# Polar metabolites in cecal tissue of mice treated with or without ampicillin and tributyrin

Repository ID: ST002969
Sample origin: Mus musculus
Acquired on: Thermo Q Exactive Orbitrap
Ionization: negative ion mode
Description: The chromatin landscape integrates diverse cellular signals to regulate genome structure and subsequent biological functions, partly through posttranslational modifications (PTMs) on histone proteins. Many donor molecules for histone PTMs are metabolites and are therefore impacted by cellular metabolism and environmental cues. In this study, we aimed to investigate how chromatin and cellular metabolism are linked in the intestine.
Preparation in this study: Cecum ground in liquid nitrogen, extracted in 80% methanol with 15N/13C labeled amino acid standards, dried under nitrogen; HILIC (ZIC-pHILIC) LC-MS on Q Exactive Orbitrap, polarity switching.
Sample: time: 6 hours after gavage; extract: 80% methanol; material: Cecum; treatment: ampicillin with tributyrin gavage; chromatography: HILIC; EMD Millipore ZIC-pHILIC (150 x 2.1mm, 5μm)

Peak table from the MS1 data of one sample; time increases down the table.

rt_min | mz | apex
24.70 | 72.997 | 6.8e4
24.73 | 106.041 | 1.7e5
24.83 | 159.979 | 8.2e4
24.90 | 118.966 | 4.6e4
24.93 | 117.056 | 4.3e4
24.99 | 106.041 | 1.3e5
25.13 | 107.036 | 5.4e4
25.23 | 126.031 | 1.3e5
25.29 | 146.961 | 8.7e4
25.33 | 174.956 | 2.2e5
25.33 | 72.996 | 6.6e4
25.39 | 92.007 | 4.5e4
25.53 | 122.988 | 1.2e5
25.72 | 72.997 | 6.3e4
25.82 | 106.041 | 2.9e5
25.82 | 107.036 | 1.0e5
25.82 | 98.025 | 1.0e5
25.82 | 68.014 | 4.5e4
25.96 | 72.996 | 6.5e4
26.06 | 118.051 | 6.0e4
26.15 | 112.052 | 1.1e5
26.19 | 75.009 | 2.0e5
26.22 | 206.973 | 1.2e5
26.32 | 122.988 | 1.3e5
26.32 | 126.031 | 1.3e5
26.39 | 178.978 | 4.6e5
26.42 | 94.993 | 7.0e4
26.45 | 127.015 | 6.8e4
26.62 | 107.036 | 7.8e4
26.69 | 72.997 | 6.2e4
26.72 | 150.983 | 3.2e5
26.72 | 122.988 | 1.3e5
26.72 | 126.031 | 1.2e5
26.72 | 228.959 | 5.6e4
26.75 | 72.996 | 6.4e4
26.75 | 200.965 | 5.1e4
26.88 | 338.197 | 6.1e4
26.95 | 72.996 | 6.3e4
27.02 | 123.902 | 9.3e4
27.05 | 112.052 | 1.4e5
27.05 | 149.994 | 5.4e4
27.08 | 88.040 | 1.0e5
27.08 | 60.977 | 4.9e4
27.12 | 72.996 | 7.2e4
27.12 | 152.978 | 6.0e4
27.12 | 61.008 | 5.6e4
27.12 | 111.000 | 4.7e4
27.18 | 128.960 | 1.4e5
27.18 | 90.010 | 9.1e4
27.22 | 60.978 | 5.9e4
27.32 | 61.009 | 6.9e4
27.32 | 89.941 | 4.9e4
27.38 | 72.996 | 7.9e4
27.42 | 66.010 | 5.7e4
27.42 | 121.052 | 5.6e4
27.45 | 123.902 | 1.1e5
27.45 | 60.977 | 7.8e4
27.48 | 206.929 | 4.9e4
27.52 | 114.936 | 7.2e4
27.52 | 61.008 | 6.3e4
27.55 | 112.052 | 2.3e5
27.58 | 149.994 | 4.3e4
27.62 | 145.052 | 1.1e5
27.62 | 72.997 | 9.0e4
27.62 | 61.009 | 8.1e4
27.62 | 66.010 | 4.3e4
27.62 | 131.036 | 4.3e4
27.68 | 125.900 | 4.5e4
27.75 | 172.958 | 8.9e4
27.78 | 72.996 | 9.7e4
27.82 | 100.986 | 6.6e4
27.85 | 61.008 | 9.4e4
27.85 | 114.936 | 8.3e4
27.85 | 190.955 | 5.8e4
27.95 | 116.072 | 7.4e4
27.95 | 149.994 | 5.4e4
27.95 | 125.900 | 4.5e4
27.98 | 131.036 | 5.1e4
27.98 | 159.068 | 4.8e4
28.02 | 83.025 | 4.3e5
28.02 | 107.036 | 4.0e5
28.02 | 132.057 | 1.9e5
28.02 | 145.052 | 1.3e5
28.02 | 68.014 | 1.2e5
28.02 | 92.026 | 1.2e5
28.02 | 121.052 | 1.0e5
28.02 | 66.010 | 9.7e4
28.02 | 136.052 | 7.7e4
28.02 | 133.052 | 7.5e4
28.02 | 120.057 | 7.4e4
28.02 | 91.030 | 7.4e4
28.02 | 148.052 | 6.6e4
28.02 | 157.052 | 6.2e4
28.02 | 186.078 | 6.0e4
28.02 | 118.041 | 5.4e4
28.02 | 122.036 | 5.3e4
28.02 | 171.068 | 5.0e4
28.02 | 124.052 | 4.6e4
28.02 | 163.063 | 4.6e4
28.05 | 60.977 | 1.0e5
